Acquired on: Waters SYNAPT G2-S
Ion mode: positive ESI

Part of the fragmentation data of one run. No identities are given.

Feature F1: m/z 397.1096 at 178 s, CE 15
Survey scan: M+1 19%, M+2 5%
145.1036 5
151.0734 4
165.0874 4
176.1114 9
177.0697 5
192.0669 7
221.0780 19
223.0947 100
224.0959 11
225.0706 5
242.2005 4
304.7982 5
319.2069 6
380.2033 5

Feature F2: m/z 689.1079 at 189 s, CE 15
171.0937 32
293.1048 37
408.8063 27
472.9101 35
475.0334 29
536.6362 28
540.8321 36
588.2772 29
601.2925 32
604.5705 42
618.7698 32
678.1103 100
679.9050 52
683.7200 88

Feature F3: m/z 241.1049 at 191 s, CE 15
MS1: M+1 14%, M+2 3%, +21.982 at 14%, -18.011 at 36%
101.9790 74
125.0612 63
127.1340 74
129.0222 100
141.8728 60
147.0101 83
148.0522 63
152.0662 57
156.8900 69
157.9796 91
165.0570 60
167.0583 57
172.1364 57
181.0850 89

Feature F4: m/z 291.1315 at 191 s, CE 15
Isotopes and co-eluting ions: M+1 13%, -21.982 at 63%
115.0433 60
119.0486 77
119.0847 57
129.0387 61
133.0619 89
155.0841 62
160.9907 79
166.0171 68
169.0602 72
173.0023 81
180.1013 74
189.1393 57
213.1693 100
219.0653 85

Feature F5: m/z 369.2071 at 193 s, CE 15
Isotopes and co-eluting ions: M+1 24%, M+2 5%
114.9696 8
121.0265 6
125.0275 6
134.0756 8
176.0687 6
179.9176 8
180.2230 6
261.1793 8
293.1780 6
304.8126 6
353.7858 6
358.8051 10
363.1774 8
369.2070 100

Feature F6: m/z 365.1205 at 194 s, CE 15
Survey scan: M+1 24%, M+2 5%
109.9787 68
143.0837 74
155.9948 70
213.0270 54
224.2002 77
248.1747 74
253.7178 89
261.0759 82
264.1074 51
278.0681 56
288.3403 100
316.8880 51
321.1349 61
350.2430 61

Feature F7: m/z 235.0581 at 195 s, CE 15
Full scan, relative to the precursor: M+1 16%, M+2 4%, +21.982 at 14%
103.0535 50
104.9602 7
116.9523 6
117.0713 10
120.0814 100
133.0768 7
152.0198 12
165.0705 7
167.9184 11
168.0377 7
173.0061 7
175.9074 6
179.1017 7
179.9142 12

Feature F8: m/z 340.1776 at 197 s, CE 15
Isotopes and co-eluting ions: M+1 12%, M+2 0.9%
115.0198 60
152.0621 57
165.0733 45
176.9990 68
187.9897 53
202.8952 57
217.0112 53
222.0061 100
253.8716 62
254.9808 62
258.1111 47
267.1016 53
299.0538 66
335.1371 45

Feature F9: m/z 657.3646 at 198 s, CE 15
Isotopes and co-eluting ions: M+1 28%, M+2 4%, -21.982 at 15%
153.0207 10
163.8814 13
177.0740 9
337.6584 12
360.9755 9
365.1557 8
384.1642 8
434.4045 8
435.9420 9
449.2283 11
474.5201 18
500.9850 9
517.0455 8
657.3659 100

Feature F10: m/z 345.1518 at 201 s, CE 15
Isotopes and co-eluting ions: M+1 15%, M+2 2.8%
112.9188 9
120.0071 9
122.8389 9
128.0659 8
165.9854 12
227.8859 8
243.0986 9
244.1136 11
251.1512 12
267.9250 8
312.8777 9
315.9896 9
332.0179 15
345.1504 100

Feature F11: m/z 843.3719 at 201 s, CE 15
237.9699 8
272.1719 8
280.9653 6
379.8419 8
424.6967 7
430.0112 7
711.0249 8
775.0847 7
810.8552 13
818.3865 9
832.6137 20
833.1259 25
835.1133 9
843.3731 100

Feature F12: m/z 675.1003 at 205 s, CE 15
187.9926 75
306.0876 77
319.3289 77
363.2573 70
406.3307 91
414.1700 81
437.8061 74
471.1532 68
561.7391 74
589.5798 75
620.9119 74
636.4778 81
670.1014 100
675.1060 92

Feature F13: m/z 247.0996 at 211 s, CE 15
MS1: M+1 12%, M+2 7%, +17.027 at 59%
107.0844 21
131.0837 41
132.9040 100
133.9023 20
146.9860 20
148.9225 27
149.9024 25
149.9070 99
150.9133 57
156.0799 25
162.0222 28
167.9242 30
177.0199 22
202.0444 23

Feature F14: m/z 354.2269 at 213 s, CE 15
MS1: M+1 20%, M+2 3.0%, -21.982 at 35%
117.0572 49
131.0851 40
132.1414 39
145.0507 44
153.9250 40
156.0364 34
164.0467 39
211.7644 63
251.7795 37
256.8662 33
319.1734 33
335.9433 47
354.2225 100
354.2290 57

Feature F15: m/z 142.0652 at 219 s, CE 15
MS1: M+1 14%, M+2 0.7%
103.0545 100

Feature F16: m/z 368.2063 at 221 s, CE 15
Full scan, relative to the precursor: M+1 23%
105.0701 45
117.0697 50
119.0846 50
128.0623 31
132.0453 34
144.0904 33
161.0971 42
169.0766 31
173.0866 33
193.0483 34
196.9516 33
213.9276 32
234.0071 31
368.2058 100

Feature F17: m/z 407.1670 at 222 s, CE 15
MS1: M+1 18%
121.9846 65
173.9995 64
190.9548 100
203.1073 62
212.0414 75
231.1000 67
232.1337 73
243.0006 64
267.0458 55
305.8027 55
309.1277 64
309.7922 71
366.1302 80
401.4404 65

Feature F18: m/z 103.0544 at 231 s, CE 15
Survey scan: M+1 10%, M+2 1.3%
103.0556 100

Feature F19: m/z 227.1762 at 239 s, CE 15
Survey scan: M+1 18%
101.0597 42
132.9003 74
133.0994 68
144.0550 42
149.9048 55
150.9141 47
151.8899 55
168.9246 79
168.9313 47
181.0755 100
186.0730 42
186.9214 47
211.9915 42
221.9407 53

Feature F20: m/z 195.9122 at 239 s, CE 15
111.9593 79
120.0259 100
144.0966 100

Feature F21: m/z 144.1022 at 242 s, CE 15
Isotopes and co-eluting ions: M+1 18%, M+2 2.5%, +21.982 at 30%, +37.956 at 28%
115.0576 54
118.9664 24
127.0559 37
144.1040 100

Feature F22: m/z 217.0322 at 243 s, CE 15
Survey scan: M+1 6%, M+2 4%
118.9218 68
131.0861 65
136.9267 26
136.9305 100
143.0713 89
148.9326 38
162.0539 36
178.1146 24
206.0741 29

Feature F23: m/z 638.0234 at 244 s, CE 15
114.0914 45
145.0625 73
175.1201 75
214.0814 92
214.0853 48
232.0931 46
303.1666 43
313.1517 66
543.3242 100
544.3267 52
584.0046 38
613.3784 41
613.8716 47
632.3593 36

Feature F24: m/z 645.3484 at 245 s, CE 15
159.1188 16
161.8523 20
176.1944 16
193.1912 13
273.9764 26
353.9456 14
466.9179 14
520.2377 14
526.8270 17
534.3418 15
583.8156 18
632.3313 24
643.4702 14
645.3454 100

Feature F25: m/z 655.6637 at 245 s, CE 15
227.1115 35
324.2719 35
562.2800 40
592.2846 34
598.6402 39
620.9894 61
626.6401 37
630.3288 60
638.1608 60
640.6700 52
645.6552 45
645.6697 41
645.9788 38
646.3240 100

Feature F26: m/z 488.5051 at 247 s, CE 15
163.0760 32
191.0738 38
210.8811 25
214.1179 31
237.9992 41
243.0340 32
249.1142 28
313.1611 100
314.1202 28
362.7824 25
367.2844 28
369.1464 25
400.9251 25
458.9106 31

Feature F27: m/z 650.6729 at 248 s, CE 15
121.0662 57
196.0603 53
227.0605 42
391.1280 55
462.1363 65
477.1466 48
493.3404 43
496.4744 49
515.7888 47
613.4153 57
631.6530 60
641.3450 70
642.6648 100
650.6732 88

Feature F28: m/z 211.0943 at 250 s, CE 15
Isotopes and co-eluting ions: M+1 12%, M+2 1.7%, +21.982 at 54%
109.0612 33
115.0090 19
130.0685 20
141.0721 28
149.9083 100
150.1262 24
151.0373 22
151.9099 28
152.0623 17
166.0526 22
197.0769 23
204.1117 65
205.0573 18

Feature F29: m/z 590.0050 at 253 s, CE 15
113.9640 61
127.0872 67
159.1119 91
278.1105 55
312.7016 61
348.8088 100
372.1994 55
375.3660 58
426.3827 94
434.1277 55
444.0917 57
466.4305 75
470.7174 64
499.4415 73

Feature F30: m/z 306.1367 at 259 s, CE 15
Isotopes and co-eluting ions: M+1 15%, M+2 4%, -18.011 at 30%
113.0532 19
124.0078 54
131.0872 39
149.0976 27
164.0419 19
184.8889 22
204.0772 28
209.8734 100
213.1273 19
217.0357 22
221.1201 19
250.8993 61
261.1288 20
278.0712 22
